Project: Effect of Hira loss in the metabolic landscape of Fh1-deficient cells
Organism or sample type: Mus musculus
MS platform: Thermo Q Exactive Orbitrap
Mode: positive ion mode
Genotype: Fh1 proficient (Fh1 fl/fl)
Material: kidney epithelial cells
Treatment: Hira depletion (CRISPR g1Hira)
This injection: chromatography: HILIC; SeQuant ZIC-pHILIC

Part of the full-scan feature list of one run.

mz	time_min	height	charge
578.273	10.27	4.3e5	-
212.175	10.27	4.0e5	-
72.081	10.27	2.9e5	-
587.749	10.27	2.7e5	-
239.148	10.27	2.5e5	-
559.157	10.29	2.6e6	1
102.128	10.29	1.5e6	-
160.097	10.29	1.3e6	-
402.143	10.29	1.3e6	-
132.102	10.29	1.2e6	-
102.074	10.29	1.1e6	-
136.589	10.29	9.7e5	-
572.270	10.29	9.7e5	-
111.117	10.29	7.9e5	-
389.177	10.29	6.4e5	-
126.055	10.29	6.1e5	-
380.173	10.29	5.9e5	-
196.080	10.29	5.6e5	-
125.090	10.29	5.5e5	-
146.081	10.29	5.4e5	-
161.092	10.29	4.7e5	-
128.082	10.29	4.7e5	-
97.040	10.29	4.7e5	-
438.201	10.29	4.3e5	-
286.201	10.29	4.0e5	-
92.070	10.29	3.9e5	-
106.086	10.29	2.2e5	-
401.194	10.31	3.9e5	-
542.163	10.31	3.5e5	-
89.071	10.31	3.0e5	-
219.097	10.33	9.3e5	-
225.134	10.33	3.8e5	-
336.180	10.33	3.7e5	-
477.140	10.33	3.6e5	-
730.264	10.33	3.6e5	-
615.260	10.33	2.9e5	-
232.117	10.33	2.9e5	-
169.097	10.33	2.9e5	-
536.164	10.35	6.0e5	-
313.175	10.35	5.4e5	-
401.247	10.35	4.9e5	-
405.171	10.35	4.5e5	-
505.221	10.35	3.8e5	-
259.113	10.35	3.3e5	-
150.076	10.37	4.0e5	-
439.209	10.37	4.0e5	-
501.168	10.37	3.6e5	-
130.044	10.39	7.7e5	-
198.052	10.39	6.5e5	-
148.049	10.39	6.5e5	-
542.067	10.39	5.1e5	-
129.102	10.39	3.3e5	-
427.150	10.41	2.1e6	1
257.149	10.41	1.4e6	-
333.063	10.41	1.3e6	-
136.062	10.41	9.2e5	-
74.060	10.41	8.8e5	-
76.021	10.41	6.9e5	-
615.174	10.42	2.2e6	1
77.021	10.42	2.0e6	-
333.176	10.42	8.4e5	-
162.022	10.42	5.7e5	-
523.146	10.42	5.1e5	-
172.060	10.42	4.7e5	-
186.221	10.42	4.2e5	-
151.096	10.42	3.8e5	-
506.205	10.42	3.4e5	-
245.059	10.44	4.8e5	-
189.087	10.46	6.4e5	-
228.123	10.46	5.3e5	-
85.028	10.46	4.1e5	-
438.178	10.46	3.9e5	-
101.073	10.46	2.2e5	-
149.057	10.48	2.3e6	-
308.109	10.48	1.1e6	-
233.059	10.48	9.2e5	-
346.046	10.48	6.6e5	-
131.047	10.48	5.7e5	-
530.270	10.50	7.9e5	-
473.119	10.50	5.8e5	-
447.691	10.50	4.3e5	-
476.057	10.50	2.3e5	-
170.081	10.50	2.2e5	-
474.060	10.50	2.2e5	-
665.118	10.52	2.0e6	1
131.034	10.52	1.0e6	-
81.045	10.52	8.0e5	-
175.071	10.52	4.6e5	-
80.049	10.52	2.2e5	-
637.156	10.54	6.0e5	-
422.183	10.54	5.5e5	-
246.079	10.54	5.4e5	-
148.040	10.54	4.8e5	-
280.121	10.54	4.5e5	-
212.060	10.54	4.5e5	-
164.091	10.54	4.1e5	-
139.050	10.54	4.0e5	-
151.068	10.54	3.8e5	-
428.036	10.54	3.4e5	-
391.192	10.56	6.8e5	-
587.247	10.56	6.1e5	-
114.066	10.56	5.0e5	-
98.984	10.56	4.2e5	-
168.113	10.56	3.5e5	-
156.138	10.56	3.5e5	-
246.133	10.56	3.3e5	-
190.116	10.56	3.3e5	-
199.144	10.56	3.3e5	-
615.260	10.56	3.1e5	-
73.789	10.56	2.3e5	-
116.070	10.58	1.0e6	-
309.128	10.58	3.8e5	-
277.103	10.58	3.3e5	-
349.073	10.58	2.5e5	-
387.190	10.60	1.7e6	1
177.100	10.60	4.2e5	-
370.233	10.60	3.6e5	-
226.107	10.60	3.4e5	-
353.206	10.60	3.1e5	-
380.129	10.60	3.1e5	-
115.086	10.60	2.7e5	-
216.094	10.60	2.7e5	-
198.084	10.60	2.5e5	-
150.058	10.60	2.5e5	-
113.071	10.62	9.9e5	-
149.023	10.62	7.1e5	-
313.175	10.62	4.7e5	-
316.161	10.62	4.7e5	-
288.144	10.62	3.6e5	-
244.118	10.62	3.3e5	-
205.143	10.62	3.1e5	-
255.058	10.62	3.0e5	-
200.103	10.62	2.9e5	-
331.201	10.62	2.8e5	-
190.957	10.62	2.7e5	-
250.051	10.64	1.2e6	-
190.071	10.64	1.1e6	-
157.097	10.64	5.5e5	-
113.090	10.64	4.4e5	-
333.564	10.64	4.0e5	-
187.127	10.64	3.9e5	-
169.097	10.64	3.8e5	-
466.146	10.64	3.5e5	-
429.236	10.64	2.9e5	-
261.159	10.64	2.9e5	-
275.258	10.64	2.8e5	-
165.102	10.64	2.7e5	-
149.117	10.64	2.7e5	-
105.110	10.65	1.5e6	-
190.107	10.65	9.8e5	-
298.096	10.65	9.1e5	-
246.156	10.65	6.8e5	-
218.149	10.65	6.4e5	-
286.201	10.65	3.4e5	-
501.167	10.65	3.1e5	-
283.122	10.65	3.1e5	-
142.097	10.65	2.9e5	-
366.143	10.65	2.8e5	-
388.254	10.65	2.7e5	-
275.103	10.65	2.7e5	-
193.133	10.65	2.6e5	-
285.119	10.65	2.4e5	-
72.081	10.65	2.3e5	-
421.199	10.65	2.2e5	-
460.195	10.67	8.8e5	-
363.186	10.67	5.9e5	-
236.073	10.67	3.6e5	-
246.116	10.67	3.4e5	-
365.104	10.67	3.4e5	-
109.076	10.67	3.2e5	-
86.071	10.67	2.7e5	-
177.054	10.67	2.7e5	-
247.047	10.67	2.6e5	-
198.112	10.67	2.2e5	-
336.180	10.67	2.2e5	-
445.164	10.69	7.0e5	-
248.160	10.69	3.6e5	-
730.264	10.69	3.4e5	-
297.159	10.69	3.0e5	-
185.092	10.69	2.8e5	-
343.123	10.69	2.7e5	-
106.086	10.69	2.6e5	-
132.065	10.69	2.5e5	-
86.096	10.69	2.5e5	-
263.087	10.71	2.2e6	-
88.076	10.71	1.6e6	-
304.113	10.71	1.4e6	-
365.206	10.71	5.1e5	-
100.076	10.71	3.2e5	-
517.216	10.71	3.1e5	-
383.204	10.71	3.0e5	-
145.133	10.71	2.9e5	-
173.092	10.71	2.7e5	-
200.173	10.71	2.7e5	-
224.185	10.71	2.6e5	-
265.166	10.71	2.6e5	-
172.097	10.71	2.6e5	-
457.203	10.71	2.3e5	-
144.065	10.73	9.2e5	-
433.203	10.73	6.3e5	-
178.122	10.73	5.2e5	-
195.122	10.73	4.1e5	-
136.087	10.73	2.8e5	-
135.101	10.73	2.5e5	-
148.079	10.75	2.6e6	-
98.983	10.75	8.4e5	-
384.220	10.75	4.8e5	-
513.138	10.77	6.2e5	-
340.027	10.79	1.1e6	-
74.024	10.79	6.9e5	-
157.061	10.79	5.2e5	-
473.138	10.81	2.4e6	-
116.034	10.81	1.5e6	-
377.150	10.83	1.2e6	-
344.227	10.83	2.4e5	-
98.984	10.85	2.5e6	-
71.072	10.85	2.8e5	-
275.052	10.87	1.2e6	-
264.054	10.87	8.7e5	-
339.108	10.90	1.4e6	-
80.973	10.90	4.1e5	-
193.143	10.92	8.1e5	-
353.123	10.92	7.9e5	-
630.412	10.92	3.2e5	-
86.096	10.94	1.2e6	-
166.026	10.94	1.2e6	-
323.174	10.94	1.1e6	-
354.178	10.94	7.3e5	-
79.021	10.96	2.4e6	-
428.108	10.96	1.2e6	-
156.042	10.96	1.1e6	-
242.077	10.96	1.1e6	-
130.123	10.96	7.2e5	-
366.024	10.96	6.2e5	-
592.161	10.96	4.2e5	-
263.049	10.98	1.4e6	-
91.783	10.98	1.3e6	-
397.167	10.98	8.5e5	-
84.044	10.98	3.9e5	-
71.071	10.98	2.9e5	-
606.248	11.00	2.5e6	1
86.095	11.00	1.1e6	-
242.126	11.00	9.5e5	-
264.047	11.02	1.7e6	-
184.046	11.02	1.5e6	-
184.102	11.02	1.5e6	-
184.050	11.02	1.2e6	-
456.200	11.04	1.4e6	-
246.116	11.04	9.1e5	-
425.043	11.04	4.4e5	-
86.096	11.06	1.2e6	-
492.160	11.06	6.3e5	-
171.149	11.08	1.3e6	-
213.123	11.08	6.6e5	-
474.140	11.08	3.6e5	-
638.192	11.10	7.2e5	-
263.054	11.12	2.0e6	-
389.120	11.12	1.2e6	-
323.174	11.12	1.0e6	-
417.142	11.14	1.4e6	-
184.105	11.14	9.7e5	-
279.686	11.14	8.0e5	-
332.561	11.14	4.5e5	-
76.039	11.14	2.3e5	-
367.163	11.16	1.1e6	-
98.789	11.16	3.3e5	-
205.081	11.18	1.5e6	-
582.209	11.18	1.5e6	-
402.143	11.19	4.1e5	-
110.071	11.19	3.0e5	-
353.123	11.19	2.3e5	-
184.092	11.21	9.7e5	-
489.114	11.21	6.6e5	-
271.103	11.21	6.6e5	-
222.029	11.21	5.6e5	-
276.118	11.23	9.3e5	-
414.163	11.23	8.5e5	-
136.062	11.23	6.1e5	-
492.159	11.23	2.5e5	-
442.185	11.25	1.9e6	1
610.231	11.25	1.3e6	-
298.096	11.25	7.7e5	-
346.031	11.25	6.4e5	-
84.044	11.25	2.7e5	-
262.151	11.25	2.5e5	-
184.109	11.25	2.3e5	-
348.070	11.27	2.1e6	-
531.135	11.27	1.6e6	-
173.021	11.27	1.2e6	-
89.071	11.27	4.5e5	-
628.230	11.27	4.5e5	-
184.115	11.27	4.4e5	-
388.253	11.27	4.1e5	-
330.072	11.29	8.0e5	-
126.102	11.29	5.2e5	-
136.087	11.29	3.7e5	-
158.154	11.31	4.9e5	-
109.076	11.31	4.1e5	-
132.121	11.33	4.7e5	-
123.074	11.33	4.5e5	-
232.100	11.33	3.6e5	-
445.164	11.35	1.4e6	-
266.109	11.35	6.5e5	-
344.034	11.35	5.4e5	-
448.177	11.35	4.2e5	-
168.113	11.35	4.0e5	-
656.251	11.35	3.3e5	-
144.048	11.37	2.3e6	-
241.031	11.37	5.5e5	-
637.135	11.37	3.6e5	-
156.138	11.39	3.8e5	-
280.121	11.39	3.6e5	-
559.157	11.41	2.2e6	1
198.123	11.41	4.3e5	-
141.066	11.41	4.1e5	-
169.097	11.41	3.6e5	-
195.122	11.41	3.4e5	-
232.117	11.41	3.0e5	-
476.199	11.43	1.8e6	1
520.181	11.43	8.9e5	-
235.092	11.43	4.4e5	-
140.082	11.43	4.1e5	-
170.057	11.43	3.7e5	-
506.205	11.43	3.2e5	-
231.124	11.43	3.1e5	-
276.118	11.45	1.1e6	-
98.984	11.45	1.1e6	-
349.117	11.45	7.2e5	-
125.090	11.45	4.4e5	-
212.081	11.46	1.3e6	-
139.098	11.46	5.8e5	-
186.221	11.46	3.7e5	-
190.117	11.46	3.2e5	-
163.098	11.46	3.0e5	-
139.086	11.46	2.9e5	-
587.247	11.48	5.5e5	-
178.122	11.50	4.7e5	-
267.118	11.50	3.2e5	-
184.046	11.50	3.1e5	-
168.065	11.50	2.3e5	-
625.114	11.52	2.6e6	1
258.110	11.52	1.9e6	-
290.020	11.52	9.6e5	-
234.025	11.52	5.4e5	-
519.126	11.52	5.3e5	-
405.009	11.52	4.9e5	-
205.143	11.52	4.4e5	-
184.092	11.52	3.8e5	-
438.178	11.52	3.2e5	-
266.109	11.52	3.0e5	-
246.079	11.52	2.9e5	-
79.021	11.54	2.3e6	-
423.078	11.54	1.2e6	-
422.035	11.54	1.0e6	-
213.040	11.54	7.5e5	-
819.123	11.54	4.6e5	-
127.086	11.54	3.6e5	-
394.188	11.54	3.5e5	-
445.112	11.54	2.9e5	-
195.088	11.56	7.2e5	-
138.055	11.56	7.2e5	-
167.101	11.56	5.3e5	-
455.075	11.56	3.3e5	-
97.040	11.56	3.1e5	-
212.081	11.58	1.4e6	-
114.066	11.58	6.1e5	-
190.097	11.58	3.0e5	-
212.127	11.58	2.6e5	-
132.065	11.58	2.6e5	-
343.164	11.60	3.6e5	-
428.275	11.60	3.0e5	-
340.027	11.62	8.8e5	-
132.102	11.62	6.6e5	-
212.118	11.62	3.8e5	-
84.044	11.62	3.5e5	-
88.076	11.64	1.8e6	-
157.170	11.64	7.9e5	-
424.185	11.64	7.8e5	-
358.163	11.64	4.8e5	-
292.102	11.64	4.3e5	-
92.071	11.64	3.8e5	-
380.173	11.64	3.6e5	-
199.180	11.64	2.9e5	-
422.183	11.64	2.8e5	-
372.065	11.64	2.8e5	-
170.092	11.64	2.5e5	-
289.139	11.64	2.2e5	-
184.066	11.66	1.7e6	-
382.200	11.66	1.3e6	-
324.058	11.66	1.0e6	-
262.103	11.66	9.4e5	-
86.060	11.66	7.4e5	-
207.124	11.66	6.7e5	-
615.153	11.66	5.4e5	-
425.177	11.66	3.9e5	-
486.281	11.66	3.2e5	-
274.092	11.66	3.1e5	-
84.064	11.66	3.0e5	-
374.062	11.66	2.8e5	-
537.165	11.66	2.8e5	-
